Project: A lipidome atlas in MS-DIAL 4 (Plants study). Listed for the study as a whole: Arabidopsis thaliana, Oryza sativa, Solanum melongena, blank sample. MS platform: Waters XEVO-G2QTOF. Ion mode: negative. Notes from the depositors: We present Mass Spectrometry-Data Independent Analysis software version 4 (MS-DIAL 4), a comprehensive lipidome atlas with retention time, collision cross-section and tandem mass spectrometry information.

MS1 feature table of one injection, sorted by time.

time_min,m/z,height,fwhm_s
0.68,124.051,2.7e2,3
0.68,256.957,6.3e2,5
0.68,215.870,4.2e2,3
0.68,136.052,3.7e2,1
0.68,205.838,3.1e2,2
0.68,341.922,2.4e2,2
0.69,313.971,2.8e2,3
0.69,162.842,3.2e2,3
0.70,263.889,3.4e2,3
0.70,303.940,5.8e2,2
0.70,207.836,3.4e2,3
0.71,134.037,2.8e2,3
0.71,106.041,2.5e2,4
0.71,205.842,4.2e2,4
0.71,123.055,3.2e2,7
0.71,110.039,3.2e2,2
0.71,144.882,3.0e2,8
0.71,322.715,2.6e2,1
0.72,178.979,5.4e2,12
0.73,148.052,3.7e2,2
0.73,160.844,3.6e2,5
0.73,206.976,4.5e2,2
0.74,187.859,3.3e2,4
0.74,124.053,3.1e2,3
0.74,145.929,2.8e2,2
0.75,322.718,4.2e2,4
0.75,341.051,3.5e2,6
0.75,263.889,3.1e2,2
0.75,299.867,2.4e2,3
0.76,125.873,4.1e2,13
0.76,146.939,3.5e2,3
0.76,190.926,2.7e2,4
0.76,199.805,2.5e2,2
0.76,127.870,3.0e2,6
0.77,206.974,5.4e2,5
0.77,261.895,3.8e2,5
0.78,217.864,3.2e2,2
0.78,127.873,2.4e2,2
0.78,210.947,4.0e2,3
0.78,106.039,3.4e2,3
0.79,303.941,3.8e2,3
0.79,145.933,3.8e2,3
0.79,162.839,2.8e2,3
0.79,320.715,3.7e2,5
0.79,142.883,2.8e2,2
0.79,189.857,2.4e2,5
0.80,101.935,3.9e2,3
0.80,161.848,3.1e2,2
0.80,174.955,2.5e2,6
0.81,210.952,4.7e2,3
0.81,195.811,3.4e2,2
0.81,146.941,2.5e2,1
0.81,225.896,2.4e2,3
0.81,256.957,4.7e2,5
0.81,259.816,3.1e2,4
0.82,106.041,3.7e2,2
0.82,229.874,2.7e2,3
0.82,137.010,2.4e2,3
0.82,136.053,4.6e2,2
0.82,116.930,2.6e2,2
0.83,221.846,6.5e2,2
0.83,173.926,2.3e2,1
0.83,146.964,2.6e2,5
0.84,162.841,2.7e2,2
0.84,101.938,4.4e2,2
0.84,127.874,3.1e2,2
0.84,123.059,2.6e2,3
0.84,217.870,2.5e2,2
0.84,146.943,4.0e2,2
0.84,129.936,3.8e2,3
0.84,178.980,3.5e2,2
0.87,206.974,6.2e2,3
0.87,305.934,4.8e2,2
0.87,146.936,4.6e2,2
0.87,205.843,3.5e2,5
0.87,159.981,3.2e2,2
0.87,174.958,2.4e2,3
0.87,207.838,2.9e2,6
0.88,195.815,2.5e2,5
0.88,257.821,6.4e2,2
0.88,299.005,4.4e2,2
0.88,197.810,4.3e2,9
0.88,229.878,3.0e2,3
0.88,137.037,2.3e2,2
0.89,303.940,4.3e2,3
0.89,190.930,3.6e2,4
0.89,125.875,2.9e2,2
0.89,297.869,2.9e2,3
0.90,257.817,5.8e2,2
0.90,322.715,4.6e2,4
0.90,261.894,3.9e2,3
0.90,124.055,3.6e2,2
0.91,101.935,4.5e2,4
0.91,187.865,3.2e2,2
0.91,102.950,2.3e2,2
0.91,221.845,5.8e2,3
0.91,160.842,2.8e2,2
0.92,291.195,5.7e2,4
0.92,210.950,3.9e2,5
0.92,341.918,2.5e2,3
0.93,257.822,5.5e2,2
0.93,341.911,3.9e2,2
0.93,215.872,3.0e2,5
0.93,305.935,2.9e2,2
0.93,134.039,2.4e2,6
0.93,313.968,2.4e2,4
0.93,320.714,4.5e2,2
0.93,197.808,3.6e2,1
0.93,291.198,3.5e2,2
0.93,299.003,2.8e2,5
0.94,297.874,2.8e2,4
0.94,146.968,2.7e2,3
0.95,206.973,4.1e2,3
0.95,144.882,3.7e2,2
0.96,136.053,3.8e2,3
0.96,178.978,5.9e2,7
0.96,135.903,2.5e2,4
0.96,148.053,3.4e2,2
0.97,190.927,3.3e2,3
0.97,129.936,2.7e2,5
0.97,229.868,3.9e2,2
0.97,339.914,3.3e2,2
0.97,187.861,3.0e2,3
0.98,261.890,4.8e2,3
0.98,303.942,3.6e2,6
0.98,115.922,2.7e2,3
0.99,305.933,2.8e2,2
0.99,146.939,3.9e2,9
0.99,299.874,2.9e2,3
0.99,315.832,2.6e2,2
1.00,320.718,4.2e2,6
1.00,205.841,3.8e2,7
1.00,101.933,4.8e2,6
1.01,256.956,3.7e2,3
1.01,182.840,3.1e2,1
1.01,116.928,2.9e2,4
1.01,200.861,2.3e2,1
1.02,210.950,5.2e2,4
1.02,134.034,2.7e2,1
1.02,174.955,3.9e2,2
1.02,145.928,2.8e2,7
1.02,144.879,2.8e2,3
1.02,223.837,2.6e2,5
1.03,106.043,4.5e2,3
1.04,249.981,2.3e2,3
1.04,259.819,2.8e2,4
1.05,127.871,3.0e2,3
1.06,261.895,4.7e2,4
1.06,341.050,4.0e2,3
1.06,239.906,2.7e2,3
1.06,137.010,2.4e2,4
1.06,215.869,3.8e2,4
1.06,162.841,3.2e2,6
1.06,225.897,2.7e2,4
1.06,229.877,4.6e2,3
1.06,110.040,3.6e2,1
1.07,164.838,2.5e2,2
1.07,223.840,2.6e2,2
1.08,399.925,2.9e2,3
1.09,532.287,3.9e2,2
1.09,197.809,3.4e2,4
1.09,129.935,2.7e2,6
1.09,124.052,3.1e2,3
1.09,145.931,2.6e2,3
1.09,299.002,3.3e2,5
1.09,195.813,3.2e2,4
1.09,305.933,2.9e2,2
1.10,263.886,3.2e2,2
1.11,299.871,3.1e2,7
1.12,303.937,4.6e2,2
1.12,259.817,4.5e2,2
1.12,206.975,4.1e2,3
1.13,187.943,3.2e2,3
1.13,339.924,2.5e2,1
1.14,124.055,2.4e2,2
1.15,263.890,3.6e2,4
1.15,195.809,3.0e2,4
1.15,178.975,3.9e2,2
1.15,313.974,2.4e2,5
1.15,146.936,4.1e2,2
1.15,187.862,2.9e2,4
1.16,124.049,3.4e2,2
1.16,160.842,2.9e2,4
1.16,341.052,3.9e2,1
1.16,101.935,3.8e2,2
1.16,315.836,3.2e2,4
1.16,142.880,3.0e2,1
1.16,205.841,2.5e2,2
1.17,256.957,3.9e2,5
1.17,146.941,3.2e2,2
1.17,162.839,2.8e2,2
1.17,116.929,2.9e2,4
1.17,339.916,2.6e2,2
1.18,303.938,3.4e2,6
1.18,129.938,4.3e2,3
1.18,341.912,3.4e2,3
1.19,215.869,2.7e2,3
1.19,164.835,2.4e2,2
1.19,299.872,3.8e2,2
1.20,125.874,4.1e2,3
